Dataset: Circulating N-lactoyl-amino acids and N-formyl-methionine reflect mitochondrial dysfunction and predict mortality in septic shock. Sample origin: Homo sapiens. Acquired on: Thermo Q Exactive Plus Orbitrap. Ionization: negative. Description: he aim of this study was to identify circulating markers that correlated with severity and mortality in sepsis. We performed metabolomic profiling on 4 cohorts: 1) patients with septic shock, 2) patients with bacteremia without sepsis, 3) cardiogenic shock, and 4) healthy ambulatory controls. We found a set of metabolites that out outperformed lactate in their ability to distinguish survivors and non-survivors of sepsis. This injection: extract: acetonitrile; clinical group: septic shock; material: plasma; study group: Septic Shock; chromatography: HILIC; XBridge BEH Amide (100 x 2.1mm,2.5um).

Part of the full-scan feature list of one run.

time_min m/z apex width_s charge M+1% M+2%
3.88 153.869 6.7e4 13 - - -
3.90 343.067 9.3e5 7 1 15 -
3.90 220.065 6.4e5 5 - - -
3.90 317.114 6.0e5 5 - - -
3.90 235.073 5.2e5 4 - - -
3.90 295.121 4.8e5 6 - - -
3.90 269.051 4.1e5 11 - - -
3.90 467.229 3.9e5 5 1 25 -
3.90 298.166 3.5e5 6 - - -
3.90 561.247 2.8e5 5 - - -
3.90 278.107 2.6e5 5 - - -
3.90 261.089 2.3e5 7 - - -
3.90 611.344 2.1e5 6 - - -
3.90 213.052 1.9e5 4 - - -
3.90 251.129 1.7e5 7 - - -
3.90 303.073 1.5e5 5 - - -
3.90 476.183 1.4e5 13 - - -
3.90 148.991 1.3e5 8 - - -
3.90 203.093 1.3e5 11 - - -
3.90 182.032 1.1e5 24 - - -
3.90 294.993 1.1e5 11 - - -
3.90 191.073 1.1e5 5 - - -
3.90 119.947 9.8e4 7 - - -
3.90 268.054 7.9e4 5 - - -
3.90 471.261 6.8e4 5 - - -
3.92 233.103 8.0e5 11 1 13 -
3.92 354.120 6.8e5 5 - - -
3.92 241.145 6.1e5 5 - - -
3.92 231.064 5.9e5 6 - - -
3.92 321.064 5.6e5 6 - - -
3.92 546.164 3.6e5 5 - - -
3.92 98.967 3.2e5 18 - - -
3.92 233.061 2.1e5 6 - - -
3.92 162.023 2.0e5 11 - - -
3.92 91.030 1.9e5 11 - - -
3.92 257.061 1.8e5 5 - - -
3.92 229.145 1.5e5 6 - - -
3.92 320.067 1.2e5 5 - - -
3.92 169.834 1.0e5 14 - - -
3.92 171.041 9.4e4 5 - - -
